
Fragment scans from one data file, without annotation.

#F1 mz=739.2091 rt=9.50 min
[284.0327, 10]
[285.0386, 8]
[739.2080, 100]
